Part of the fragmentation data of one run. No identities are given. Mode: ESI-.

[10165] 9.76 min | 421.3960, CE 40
78.958 (24), 96.968 (2), 110.984 (6), 152.995 (36), 167.011 (6), 171.005 (1), 185.021 (2), 253.217 (100), 253.282 (1), 254.220 (5)

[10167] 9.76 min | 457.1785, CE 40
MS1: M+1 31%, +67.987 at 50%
62.987 (18), 94.016 (17), 112.984 (56), 219.130 (100), 219.156 (41), 253.217 (57), 321.206 (90), 412.979 (20)

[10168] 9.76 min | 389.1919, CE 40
56.028 (5), 112.984 (14), 126.077 (6), 127.987 (5), 152.995 (11), 177.797 (6), 253.217 (100), 321.205 (37)

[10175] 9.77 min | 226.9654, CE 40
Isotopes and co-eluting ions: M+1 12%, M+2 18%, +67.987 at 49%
70.998 (7), 86.993 (13), 92.994 (5), 102.987 (19), 114.987 (22), 130.983 (100), 131.984 (4), 132.904 (3), 138.999 (5), 142.991 (6), 158.978 (100), 159.979 (5), 162.997 (6), 178.992 (9)

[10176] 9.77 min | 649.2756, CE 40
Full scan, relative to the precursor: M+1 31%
78.958 (100), 96.969 (6), 110.975 (6), 152.995 (62), 171.005 (30), 216.115 (4), 219.209 (39), 267.233 (6), 345.878 (6), 368.080 (6), 421.236 (13), 621.913 (6), 645.031 (5), 649.282 (19)

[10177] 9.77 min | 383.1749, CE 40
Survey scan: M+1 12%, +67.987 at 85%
110.974 (11), 118.965 (9), 160.976 (8), 209.250 (6), 353.166 (16), 383.175 (100)

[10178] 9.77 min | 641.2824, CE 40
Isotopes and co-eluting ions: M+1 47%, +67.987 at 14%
78.958 (77), 152.995 (100), 164.926 (11), 352.793 (13), 641.281 (86)

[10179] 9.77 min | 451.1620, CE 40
78.958 (100), 96.968 (7), 146.960 (1), 152.995 (22), 171.006 (27), 174.956 (1), 227.203 (1), 253.218 (4), 254.221 (11), 255.232 (4), 378.240 (4), 383.176 (3)

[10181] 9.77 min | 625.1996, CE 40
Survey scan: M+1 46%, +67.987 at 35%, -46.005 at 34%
78.958 (50), 112.984 (20), 118.060 (16), 136.169 (16), 148.955 (25), 152.995 (63), 157.157 (16), 188.883 (21), 216.943 (19), 224.829 (22), 253.217 (100), 421.239 (35), 489.226 (25), 540.291 (18), 606.023 (19)

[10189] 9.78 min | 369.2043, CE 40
164.927 (7), 243.930 (5), 264.994 (5), 301.217 (100), 302.226 (6), 328.985 (6), 369.204 (57)

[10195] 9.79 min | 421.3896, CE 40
78.958 (24), 96.969 (1), 110.984 (6), 152.995 (33), 167.011 (7), 185.021 (3), 253.217 (100), 253.240 (2), 253.282 (1), 254.220 (6)

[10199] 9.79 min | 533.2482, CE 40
55.938 (6), 71.978 (6), 78.958 (47), 90.933 (7), 96.968 (6), 152.995 (100), 267.233 (28), 268.236 (57), 317.691 (7), 465.280 (35), 533.252 (40)

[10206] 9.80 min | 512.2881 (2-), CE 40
71.342 (9), 74.712 (10), 78.300 (9), 78.958 (13), 87.644 (9), 93.102 (9), 138.135 (9), 139.664 (11), 152.982 (10), 152.994 (48), 183.209 (9), 184.781 (9), 217.890 (23), 217.916 (98), 253.217 (12), 267.233 (100), 303.444 (13), 310.926 (9), 441.239 (11), 512.288 (28), 586.058 (9), 757.344 (11), 944.840 (10)

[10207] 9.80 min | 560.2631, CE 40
78.958 (21), 96.968 (3), 152.995 (49), 217.930 (6), 217.957 (5), 267.233 (100), 267.260 (1), 268.236 (3), 292.059 (14), 295.265 (5), 403.007 (1), 421.232 (1), 468.382 (1), 492.269 (8)

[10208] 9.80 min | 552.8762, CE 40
60.021 (11), 60.025 (16), 78.958 (48), 152.995 (49), 178.002 (13), 217.923 (24), 217.975 (13), 218.811 (23), 218.833 (100), 218.857 (18), 218.865 (14), 227.202 (16), 236.220 (16), 255.234 (52), 256.236 (91), 267.235 (23), 320.906 (18), 484.278 (67)

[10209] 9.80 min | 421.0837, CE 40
78.958 (26), 96.968 (2), 110.984 (5), 152.995 (41), 167.010 (6), 171.006 (1), 185.022 (2), 217.822 (3), 217.849 (1), 253.152 (1), 253.217 (100), 254.221 (2), 267.233 (1)

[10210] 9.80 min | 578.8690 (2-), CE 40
96.969 (3), 102.956 (14), 112.985 (7), 122.609 (2), 139.883 (3), 152.995 (100), 156.277 (2), 167.010 (2), 170.739 (2), 196.037 (4), 214.605 (2), 218.319 (3), 220.983 (4), 238.932 (7), 244.322 (2), 253.219 (3), 267.233 (65), 267.265 (3), 268.236 (11), 292.058 (3), 306.919 (6), 364.882 (2), 421.239 (3), 464.277 (5), 517.306 (12), 695.379 (3)

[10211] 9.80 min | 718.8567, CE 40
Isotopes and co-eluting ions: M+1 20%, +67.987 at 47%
78.958 (8), 146.960 (20), 152.995 (16), 174.955 (63), 217.781 (100), 242.942 (11), 310.930 (16), 378.919 (12), 677.891 (8)

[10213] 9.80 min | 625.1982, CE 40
78.958 (30), 113.852 (7), 123.884 (8), 148.956 (12), 152.995 (26), 178.962 (8), 188.835 (9), 218.097 (100), 253.216 (35), 328.294 (10), 421.236 (26), 489.219 (13)

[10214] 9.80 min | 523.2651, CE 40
78.958 (35), 112.984 (46), 152.995 (58), 215.805 (22), 218.028 (21), 218.075 (75), 218.112 (51), 224.829 (30), 224.852 (27), 224.881 (24), 227.202 (39), 267.233 (100), 523.270 (53)

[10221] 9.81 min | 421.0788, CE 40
78.958 (34), 96.968 (3), 110.984 (5), 152.995 (50), 167.011 (7), 171.006 (1), 185.022 (3), 253.152 (1), 253.217 (100), 254.220 (2), 267.234 (2)

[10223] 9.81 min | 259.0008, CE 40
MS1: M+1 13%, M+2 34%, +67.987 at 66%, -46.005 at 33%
55.929 (10), 94.104 (10), 146.938 (26), 154.992 (27), 163.019 (11), 174.999 (18), 190.927 (12), 192.989 (14), 218.997 (13), 219.020 (100)

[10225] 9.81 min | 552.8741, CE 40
51.075 (13), 78.958 (55), 152.995 (66), 217.926 (49), 217.967 (32), 224.822 (17), 255.232 (48), 256.237 (100), 267.232 (28), 484.275 (83), 485.272 (17)

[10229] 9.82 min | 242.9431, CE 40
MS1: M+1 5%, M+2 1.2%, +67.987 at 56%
118.965 (15), 146.960 (73), 160.976 (2), 174.955 (100), 202.993 (2), 217.816 (14), 223.000 (2)

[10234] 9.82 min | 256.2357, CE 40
69.889 (9), 155.076 (9), 171.025 (11), 216.991 (11), 220.086 (31), 220.112 (22), 256.236 (100)

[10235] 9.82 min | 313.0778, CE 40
74.989 (21), 91.021 (64), 137.115 (8), 217.758 (100), 244.986 (12), 264.993 (10), 272.997 (11), 276.134 (10)

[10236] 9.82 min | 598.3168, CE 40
55.912 (12), 56.028 (11), 61.987 (100), 66.023 (14), 78.958 (52), 152.995 (68), 217.762 (44), 217.803 (16), 224.824 (15), 267.233 (54), 594.989 (16)

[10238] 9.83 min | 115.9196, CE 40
99.925 (31), 100.925 (1), 115.920 (100)

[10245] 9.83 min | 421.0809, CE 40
78.958 (62), 96.968 (5), 110.984 (6), 150.979 (2), 152.995 (100), 153.031 (1), 167.011 (6), 171.006 (2), 185.021 (3), 219.745 (3), 253.217 (97), 254.220 (2), 267.233 (3)

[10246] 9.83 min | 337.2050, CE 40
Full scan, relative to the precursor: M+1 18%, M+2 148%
79.956 (6), 87.008 (5), 96.959 (56), 218.999 (34), 256.985 (4), 261.122 (4), 316.985 (7), 337.205 (100)

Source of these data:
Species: Edwardsiella tarda
MS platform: Agilent 6470A
Time: 5 h
Medium: M9 minimal medium
Strain: ATCC 15947
Material: Bacterial cells
Treatment: exogenous L-arginine
Sample: chromatography: Normal phase; Agilent ZORBAX Eclipse Plus C18 (100 x 2.1 mm, 3.5 µm)
Data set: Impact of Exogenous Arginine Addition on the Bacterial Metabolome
